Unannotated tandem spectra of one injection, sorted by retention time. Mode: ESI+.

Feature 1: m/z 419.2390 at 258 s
strong (>30%): 419.241
medium (5-30%): 55.055 67.055 126.092 133.101 147.116 156.860 165.091 327.979
weak (<5%): 55.930 79.054 100.066 107.086

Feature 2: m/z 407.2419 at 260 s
strong (>30%): 407.242
medium (5-30%): 72.028 72.081 81.071 95.086 107.086 114.092 131.118 183.118 268.941 273.307 395.843

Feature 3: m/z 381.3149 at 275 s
strong (>30%): 381.317
medium (5-30%): 67.055 69.071 81.070 84.081 86.060 93.070 95.086 104.071 107.086 109.102 121.101 123.117 133.101 161.133 183.119 211.148 363.303

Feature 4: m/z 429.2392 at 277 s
strong (>30%): 429.239
medium (5-30%): 84.081 95.086 109.101 135.116 393.279 400.239
weak (<5%): 69.070 83.086 107.086 121.101 145.101 147.117 149.096 151.076 329.176 373.172 411.288

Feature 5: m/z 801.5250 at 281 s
strong (>30%): 411.250 413.266
medium (5-30%): 412.254

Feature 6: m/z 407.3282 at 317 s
strong (>30%): 407.327
medium (5-30%): 55.055 59.038 67.055 69.070 80.948 81.034 81.070 95.086 109.101 121.102 147.116 159.116 187.148 201.165 309.281 309.313

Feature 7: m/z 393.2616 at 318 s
strong (>30%): 393.261
medium (5-30%): 81.034 95.086 109.102 114.092 187.149 315.234 333.241
weak (<5%): 67.055 69.071 73.077 83.050 105.953 121.102 124.028 125.097 159.117

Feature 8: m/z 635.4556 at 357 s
strong (>30%): 337.205 355.215
medium (5-30%): 373.226 635.455

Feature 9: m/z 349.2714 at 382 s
strong (>30%): 349.271
medium (5-30%): 81.071 81.975 107.086 165.127 317.250

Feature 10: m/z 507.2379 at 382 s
strong (>30%): 507.239
medium (5-30%): 192.026 199.878 283.188 414.168 448.228 459.468
weak (<5%): 103.889

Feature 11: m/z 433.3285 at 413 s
strong (>30%): 433.329
medium (5-30%): 151.076 169.026 415.352
weak (<5%): 187.934

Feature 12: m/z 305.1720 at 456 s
strong (>30%): 305.173
medium (5-30%): 80.050 245.151
weak (<5%): 57.065 83.950

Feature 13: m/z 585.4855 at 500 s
strong (>30%): 585.486
medium (5-30%): 60.045 67.055 69.071 72.888 81.071 83.086 95.086 204.959 252.269 253.271 274.851 278.748 283.860 309.305 426.163 470.833 475.077

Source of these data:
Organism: Homo sapiens
MS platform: Q Exactive
Treatment: anti-inflammatory diet
Extract: methanol-water (1:1)
Method: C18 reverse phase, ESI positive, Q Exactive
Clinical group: rheumatoid arthritis
Time: visit T2
Material: feces
Title: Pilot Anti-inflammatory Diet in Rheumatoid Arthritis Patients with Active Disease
